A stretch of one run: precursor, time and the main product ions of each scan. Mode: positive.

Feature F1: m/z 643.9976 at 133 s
dominant [above 50% of base peak] | 477.9320, 602.0174, 637.9868, 641.5090
major [20-50%] | 227.9893, 229.9353, 265.9887, 271.0712, 311.0882, 311.7962, 344.8804, 371.9629, 391.9735, 487.9210, 500.8349, 553.8004, 559.4808, 563.0284, 570.4308, 576.8649, 601.9314, 602.0587, 603.0493, 607.2230, 610.7550, 619.9574, 622.0350, 641.2396

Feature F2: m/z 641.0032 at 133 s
dominant [above 50% of base peak] | 602.0222, 640.9947
major [20-50%] | 310.9928, 387.1008, 630.6906
minor [5-20%] | 176.9727, 229.9148, 246.9266, 348.8842, 362.8764, 366.8913, 390.4581, 455.9898, 497.9950, 500.0013, 520.9871, 526.7295, 532.9810, 538.7672, 540.0048, 541.0323, 542.0061, 549.8712, 582.0032, 602.9770, 603.0443, 617.9885, 622.0233

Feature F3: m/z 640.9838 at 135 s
dominant [above 50% of base peak] | 602.0255
major [20-50%] | 198.0903, 224.9961, 231.7919, 238.7524, 267.9517, 272.1734, 301.0344, 304.9471, 313.9379, 348.9952, 440.1277, 453.9895, 455.9896, 468.9852, 507.8799, 544.8273, 562.0116, 568.7410, 582.0117, 583.0423, 597.9498, 601.9874, 616.0090
minor [5-20%] | 266.9554, 385.7634, 539.5172, 622.0321

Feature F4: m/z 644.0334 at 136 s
dominant [above 50% of base peak] | 641.0099
major [20-50%] | 158.9964, 340.2307, 358.8060, 479.2997, 521.9904, 542.9668, 589.8310, 602.0240, 603.0228, 613.6609, 636.8996
minor [5-20%] | 248.9810, 252.9262, 284.9453, 303.0114, 368.8745, 371.9775, 391.9804, 412.8206, 494.7810, 500.8419, 520.0004, 540.0005, 541.0172, 581.8403, 619.9558, 641.5007

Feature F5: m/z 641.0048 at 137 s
dominant [above 50% of base peak] | 602.0169, 640.9976
major [20-50%] | 209.9905, 246.9324, 309.9549, 320.9392, 397.8262, 603.0308
minor [5-20%] | 176.9834, 207.9551, 328.8781, 369.3651, 372.8875, 373.3050, 458.9651, 476.7643, 501.8662, 507.8308, 517.9867, 524.9323, 558.7557, 582.0119, 611.0159

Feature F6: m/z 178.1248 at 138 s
dominant [above 50% of base peak] | 178.1225
minor [5-20%] | 119.0470, 120.0519, 167.0296
trace [below 5%] | 91.0550, 99.0400, 128.0716, 150.9774, 155.9759

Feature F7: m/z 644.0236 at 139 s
dominant [above 50% of base peak] | 641.0032
major [20-50%] | 391.9673, 455.9034, 532.9587, 599.0980, 615.6998, 621.9976
minor [5-20%] | 311.9396, 369.9001, 403.1713, 426.8257, 541.9492, 542.0043, 562.0118, 568.8166, 582.0121, 590.9151, 600.1057, 602.0366, 636.9150, 641.5034, 642.2700

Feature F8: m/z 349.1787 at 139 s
dominant [above 50% of base peak] | 85.1019, 230.8798, 232.9283, 255.1202, 266.8540, 273.9755, 274.9308, 283.9646, 285.9378, 299.8675, 340.8650, 347.0538, 347.0921, 347.1242
major [20-50%] | 155.1748, 243.0371, 333.9417

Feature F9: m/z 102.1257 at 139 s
dominant [above 50% of base peak] | 102.1273
minor [5-20%] | 88.0236, 97.0090

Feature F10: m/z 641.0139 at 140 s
dominant [above 50% of base peak] | 641.0180
major [20-50%] | 297.1568, 319.9815, 327.9626, 343.2196, 373.8902, 375.9486, 397.9583, 412.8236, 433.8637, 477.9864, 501.9967, 540.0132, 545.2255, 545.8727, 562.0148, 582.0099, 602.0178, 603.0240, 616.8060, 618.8502
minor [5-20%] | 417.8540, 418.7766, 457.2167, 538.0065, 555.1561

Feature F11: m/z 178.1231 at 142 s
dominant [above 50% of base peak] | 178.1239
major [20-50%] | 119.0502
minor [5-20%] | 91.0534, 92.0572, 137.0021, 143.9759, 161.0587

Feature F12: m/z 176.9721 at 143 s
dominant [above 50% of base peak] | 119.0489, 146.9618
major [20-50%] | 155.9738, 163.0800, 167.0198, 172.9544
minor [5-20%] | 125.0058, 154.0497

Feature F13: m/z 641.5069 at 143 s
dominant [above 50% of base peak] | 178.9417, 579.6981, 582.0124, 602.0118, 622.0266, 641.5065
major [20-50%] | 252.9302, 289.9404, 370.9203, 373.9950, 390.7944, 413.9735, 436.0409, 453.7827, 476.0244, 478.9724, 495.3319, 522.0049, 525.1091, 531.2857, 545.0961, 571.6545, 579.9604, 638.1463

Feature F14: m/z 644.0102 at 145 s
dominant [above 50% of base peak] | 644.0079
minor [5-20%] | 562.0526, 602.0291, 641.0103, 641.5109, 641.9915
trace [below 5%] | 125.9947, 159.1085, 228.8999, 311.8372, 312.0275, 324.9652, 329.9557, 342.0266, 358.0037, 367.2394, 415.9406, 437.9791, 440.0698, 469.3557, 476.3359, 490.4528, 513.8597, 523.9799, 562.0026, 568.4967, 586.7358, 640.9474

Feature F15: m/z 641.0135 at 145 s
dominant [above 50% of base peak] | 138.0536, 189.9649, 225.0247, 265.9458, 287.9526, 290.9306, 303.1818, 351.9543, 371.9572, 393.9706, 431.9006, 436.0087, 447.7692, 477.9907, 485.7512, 486.1985, 490.8393, 493.7234, 495.1778, 504.0125, 518.0045, 518.9897, 539.9966, 562.9714, 578.7526, 599.8658, 602.0192, 613.2222

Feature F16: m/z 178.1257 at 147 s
dominant [above 50% of base peak] | 178.1241
minor [5-20%] | 119.0493, 132.9567, 150.0159, 155.9744, 172.9508
trace [below 5%] | 91.0552, 151.0658, 154.9404, 160.9814

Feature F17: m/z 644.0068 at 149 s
dominant [above 50% of base peak] | 644.0077
minor [5-20%] | 332.9915, 582.0211, 602.0256, 640.9957, 641.5225
trace [below 5%] | 220.9255, 252.9916, 260.0850, 267.9446, 340.9946, 346.8681, 353.9572, 419.9911, 441.1726, 451.7997, 521.0180, 541.9627, 563.1625, 567.9427, 579.2769, 581.0737, 593.5012, 596.9914, 607.9014, 617.9697, 639.9715, 642.0531

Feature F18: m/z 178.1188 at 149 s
dominant [above 50% of base peak] | 119.0505
minor [5-20%] | 95.0154, 133.1037, 146.9586, 167.0275, 172.9522

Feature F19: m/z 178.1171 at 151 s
dominant [above 50% of base peak] | 119.0501, 128.9538
major [20-50%] | 84.9601, 86.0968, 123.0759, 125.9599, 136.9319, 150.9756

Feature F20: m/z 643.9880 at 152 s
dominant [above 50% of base peak] | 602.0190
major [20-50%] | 166.0088, 188.0035, 214.9324, 219.8592, 226.9844, 315.9218, 358.8576, 371.9695, 373.2394, 411.9592, 468.9059, 499.9847, 504.9332, 529.0180, 529.5782, 538.0027, 552.9751, 584.8371, 598.4449, 605.0175, 615.7468, 624.9764, 630.2588, 636.9764, 640.9224, 641.0020
minor [5-20%] | 601.8926

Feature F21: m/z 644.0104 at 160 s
dominant [above 50% of base peak] | 644.0154
major [20-50%] | 641.0033
minor [5-20%] | 133.0874, 229.0049, 243.9343, 245.1445, 247.9328, 289.9406, 301.6938, 312.9565, 346.8470, 351.8674, 365.7515, 371.9718, 414.8274, 426.9682, 428.1989, 466.9550, 504.9075, 514.4043, 517.9951, 597.9720, 601.9836, 602.0280, 603.0483, 622.0284, 641.4846
trace [below 5%] | 355.0406

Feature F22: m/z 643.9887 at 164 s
dominant [above 50% of base peak] | 337.9296, 602.0237, 641.0037
major [20-50%] | 123.9954, 205.0460, 248.9246, 274.1431, 288.9290, 302.8621, 324.9587, 334.8553, 366.0370, 397.1589, 434.9876, 485.0700, 500.0909, 514.5734, 540.7678, 545.0522, 558.1481, 564.0135, 565.0174, 568.9847, 580.5097, 581.9860, 641.0568, 641.4789, 641.7857

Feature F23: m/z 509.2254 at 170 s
dominant [above 50% of base peak] | 509.2182
minor [5-20%] | 84.9557, 135.9944, 174.9698, 206.9875, 255.0800, 266.7781, 276.8843, 282.9940, 336.9127, 362.1167, 393.1895, 406.9361, 411.0424, 415.0088, 441.9492, 444.0671, 452.0659, 464.8793, 467.3196, 474.7904, 489.1967, 506.3326, 506.8486
trace [below 5%] | 164.9561, 218.9881, 446.8327, 447.9789

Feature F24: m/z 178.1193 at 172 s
dominant [above 50% of base peak] | 178.1221
minor [5-20%] | 91.0538, 119.0497, 120.0426, 132.9535, 136.9280, 155.9743, 158.9646
trace [below 5%] | 161.0798, 165.9819

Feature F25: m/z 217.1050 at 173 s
dominant [above 50% of base peak] | 217.1034
minor [5-20%] | 130.8905, 133.9413, 155.0713, 159.0770, 161.0939, 171.1043, 190.9632, 212.9485

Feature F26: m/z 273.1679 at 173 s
dominant [above 50% of base peak] | 273.1660
minor [5-20%] | 119.0917, 161.8854, 162.9088, 163.1095, 188.8547, 233.0384, 249.0133, 249.8330, 257.0510
trace [below 5%] | 131.9663, 266.8840, 271.1140

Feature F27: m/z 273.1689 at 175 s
dominant [above 50% of base peak] | 273.1663
minor [5-20%] | 113.0958, 123.1237, 162.0516, 210.9491, 230.1261, 236.2132, 246.9396, 263.1145, 266.9721
trace [below 5%] | 167.1089, 172.9527, 177.0728, 191.0917, 202.8902, 211.9431, 216.0377, 227.9940, 230.2512, 242.0311, 249.0894, 251.0606, 252.9514, 264.0212, 266.8481, 270.9897

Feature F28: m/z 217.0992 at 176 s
dominant [above 50% of base peak] | 139.0760, 154.9438, 169.9512, 173.0884, 213.0030

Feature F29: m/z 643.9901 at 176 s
dominant [above 50% of base peak] | 292.9351, 531.0573, 602.0276, 640.9944
major [20-50%] | 269.9729, 279.0701, 290.9359, 316.0773, 322.8735, 323.1371, 340.9002, 355.9477, 396.0453, 403.0537, 417.9775, 498.9870, 501.8942, 526.8478, 538.5464, 539.9835, 562.0141, 568.7824, 569.7876, 594.3217, 638.9701, 641.2632, 641.5039, 642.0089

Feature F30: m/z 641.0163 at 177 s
dominant [above 50% of base peak] | 209.1031, 602.0291
major [20-50%] | 206.9664, 296.9583, 335.2008, 409.2940, 414.1626, 429.1979, 432.9409, 472.0103, 472.9128, 482.8645, 502.0009, 524.8143, 525.2335, 536.9070, 541.0005, 556.0613, 558.7526, 562.0225, 562.8822, 581.4911, 582.0231, 598.9874, 599.8964, 601.3365, 618.8627, 631.1434

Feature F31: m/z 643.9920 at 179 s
dominant [above 50% of base peak] | 602.0129
major [20-50%] | 105.0329, 216.9551, 217.0742, 292.8384, 302.0337, 325.2007, 351.9699, 368.1837, 368.8107, 369.2358, 369.8113, 389.1663, 390.8879, 400.3612, 447.8432, 466.8900, 481.0200, 504.9012, 518.0009, 543.0023, 544.0099, 603.0396, 618.3311, 640.9976, 641.5008, 642.0078
minor [5-20%] | 222.9026

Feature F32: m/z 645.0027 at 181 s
dominant [above 50% of base peak] | 645.0091
major [20-50%] | 191.0575, 256.0818, 288.9281, 303.1178, 314.9327, 339.0125, 371.1396, 393.2957, 394.8646, 427.0508, 473.0754, 473.9957, 558.0343, 558.2269, 580.6793, 602.0347, 613.8105, 630.7313, 630.9925, 632.9486, 634.9026
minor [5-20%] | 379.2996, 388.4068, 406.9941, 417.3622, 428.9712, 602.8129

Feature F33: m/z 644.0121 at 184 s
dominant [above 50% of base peak] | 644.0107
minor [5-20%] | 202.2266, 209.0575, 246.9134, 348.9347, 397.9582, 414.8085, 434.4864, 583.2827, 602.0203, 641.0142, 641.5060, 642.3083
trace [below 5%] | 210.9320, 228.9156, 253.0757, 265.9495, 280.2858, 308.9874, 351.9670, 474.0981, 570.4952, 603.0155, 624.2791, 625.9510, 637.9968, 639.9976, 641.3025

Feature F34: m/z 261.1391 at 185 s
dominant [above 50% of base peak] | 132.9081, 133.0485, 138.9935, 143.9993, 149.1320, 179.0524, 189.0396, 237.9056, 253.0518

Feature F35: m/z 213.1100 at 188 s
dominant [above 50% of base peak] | 213.1102
minor [5-20%] | 83.0852, 88.0736, 111.0779, 117.9987, 129.0761, 144.0049, 149.9377, 155.0115, 159.9711, 166.1618, 167.0130, 167.9479, 168.1229, 172.0856, 194.1271, 196.9165, 200.9546, 207.9904

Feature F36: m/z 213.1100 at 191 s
dominant [above 50% of base peak] | 213.1086
minor [5-20%] | 77.0366, 118.9198, 137.1382, 139.1129, 143.9896, 145.0399, 162.0082, 197.0210, 208.9330, 209.0258

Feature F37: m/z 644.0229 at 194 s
dominant [above 50% of base peak] | 602.0259
major [20-50%] | 305.1493, 305.1747, 393.9693, 402.8785, 413.9606, 465.5611, 572.4323, 576.7477, 577.4351, 584.6943, 586.2123, 590.6619, 601.9543, 623.0394, 624.0236, 641.0113, 642.4731
minor [5-20%] | 245.9330, 280.9830, 281.1769, 286.9682, 309.9402, 353.0186, 469.8633, 484.7922, 544.1364, 599.0690

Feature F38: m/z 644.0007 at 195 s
dominant [above 50% of base peak] | 644.0076
minor [5-20%] | 279.9077, 304.0023, 408.1718, 424.7821, 446.5217, 481.2538, 541.0333, 587.8801, 597.2944, 601.9579, 602.0278, 609.2317, 618.4700, 641.0081, 641.5075, 642.3234
trace [below 5%] | 253.1436, 302.0353, 330.9897, 335.9525, 352.0238, 360.0074, 435.8326, 438.9275, 578.8284, 632.6990, 641.3455

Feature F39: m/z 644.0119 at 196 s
dominant [above 50% of base peak] | 644.0147
minor [5-20%] | 130.0915, 189.0883, 203.0298, 210.9176, 227.9602, 290.9297, 322.9931, 330.0217, 334.9439, 368.8651, 373.9671, 374.1113, 406.9820, 419.7802, 421.0280, 465.9707, 487.8211, 574.0625, 599.8530, 602.0233, 624.9087, 633.2499, 640.9873, 641.3259, 641.3615, 641.5154, 642.3506

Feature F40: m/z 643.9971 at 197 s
dominant [above 50% of base peak] | 644.0059
minor [5-20%] | 496.3590, 602.0361, 641.0077, 641.7519, 642.0214
trace [below 5%] | 178.9445, 184.1202, 214.9998, 284.1573, 294.0002, 363.1373, 370.7827, 400.9670, 406.8819, 470.0657, 479.8242, 549.0499, 552.5840, 560.9604, 568.8425, 570.4388, 599.1204, 603.0160, 624.5687, 627.6335, 633.2182, 641.3332

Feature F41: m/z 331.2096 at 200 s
dominant [above 50% of base peak] | 331.2108
minor [5-20%] | 329.1947
trace [below 5%] | 89.0596, 95.0840, 97.9664, 118.9670, 137.1004, 168.0936, 195.1772, 203.0259, 214.8707, 251.2466, 287.1236, 288.0642, 299.0396, 305.9169, 311.0057, 318.2076, 320.8958, 326.9419

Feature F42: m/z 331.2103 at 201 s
dominant [above 50% of base peak] | 331.2123
minor [5-20%] | 329.1953
trace [below 5%] | 117.0688, 131.0084, 153.0221, 157.1248, 168.8703, 186.9327, 192.0710, 202.0766, 220.1715, 227.1998, 227.9312, 232.1016, 239.1031, 247.0486, 269.1916, 281.0703, 285.0720, 290.8784, 294.1634, 304.9515, 314.0790, 314.1095, 318.9919, 324.9915

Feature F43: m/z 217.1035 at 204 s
dominant [above 50% of base peak] | 217.1056
minor [5-20%] | 80.9449, 147.1198, 167.9538, 190.1353, 194.9680, 201.0397, 212.9478

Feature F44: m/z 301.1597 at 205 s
dominant [above 50% of base peak] | 301.1579
minor [5-20%] | 99.0805, 121.0248, 125.1259, 137.0589, 166.9444, 168.9602, 180.9583, 199.0691, 209.9116, 212.9404, 216.9431, 221.0180, 228.9178, 240.2309, 248.0838, 254.0030, 255.1544, 258.9453, 259.9829, 268.9444, 270.0289, 278.1011, 284.1764

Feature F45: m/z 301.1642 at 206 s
dominant [above 50% of base peak] | 301.1620
minor [5-20%] | 83.0862, 149.1046, 166.9488, 184.9540, 194.8676, 210.0275, 210.9587, 218.9554, 235.9713, 267.0384, 282.9232, 283.1498, 285.0830, 299.1494, 299.1786
trace [below 5%] | 76.9276, 178.9288, 236.9530, 245.9910, 277.0159, 281.2466, 295.9297

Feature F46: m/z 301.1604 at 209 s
dominant [above 50% of base peak] | 301.1630
minor [5-20%] | 77.0066, 103.0178, 125.0331, 133.0818, 147.0828, 151.0314, 163.1513, 182.9886, 212.9634, 217.0273, 229.0377, 235.9714, 242.0291, 255.1528, 264.2643, 285.1845, 288.1481, 299.1534
trace [below 5%] | 82.9427, 107.9654, 166.9461, 180.1158, 223.0100, 227.9339, 234.9760, 279.0391, 283.1829

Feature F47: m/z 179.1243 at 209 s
dominant [above 50% of base peak] | 119.0511, 138.9947
major [20-50%] | 95.0842, 109.0009, 154.9967, 156.0635, 163.0543, 177.0184

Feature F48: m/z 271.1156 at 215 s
dominant [above 50% of base peak] | 271.1190
minor [5-20%] | 120.9833, 142.0830, 250.0049, 253.1147, 254.0982, 259.1224, 260.1340

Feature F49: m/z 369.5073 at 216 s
dominant [above 50% of base peak] | 76.9712, 86.0974, 107.0889, 186.0289, 190.0130, 196.9460, 205.0436, 209.0772, 246.9249, 247.9367, 253.0720, 270.9449, 317.9783, 328.6635, 338.9989, 342.3154, 345.0487, 348.0085, 353.2111, 357.9939, 367.0984, 367.1516, 367.2867
major [20-50%] | 117.0748, 239.1461, 273.1259, 313.9409

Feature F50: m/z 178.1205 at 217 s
dominant [above 50% of base peak] | 178.1234
minor [5-20%] | 88.0755, 95.0829, 119.0484, 133.0678, 135.9194, 153.9633, 155.9633, 161.0974, 167.0191, 171.9496, 172.9456
trace [below 5%] | 118.9233

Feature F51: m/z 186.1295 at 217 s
dominant [above 50% of base peak] | 163.1165, 181.1251
minor [5-20%] | 79.0204, 93.0362, 95.0578, 127.0940, 145.1022, 150.9710, 153.1303, 154.9651, 161.9700, 167.1426, 177.9761, 178.9946, 181.9491, 182.1263, 184.0292, 186.1330

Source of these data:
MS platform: maXis
Study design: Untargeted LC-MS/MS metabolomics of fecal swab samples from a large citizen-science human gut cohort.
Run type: blank
Project: AmericanGut3K dataset
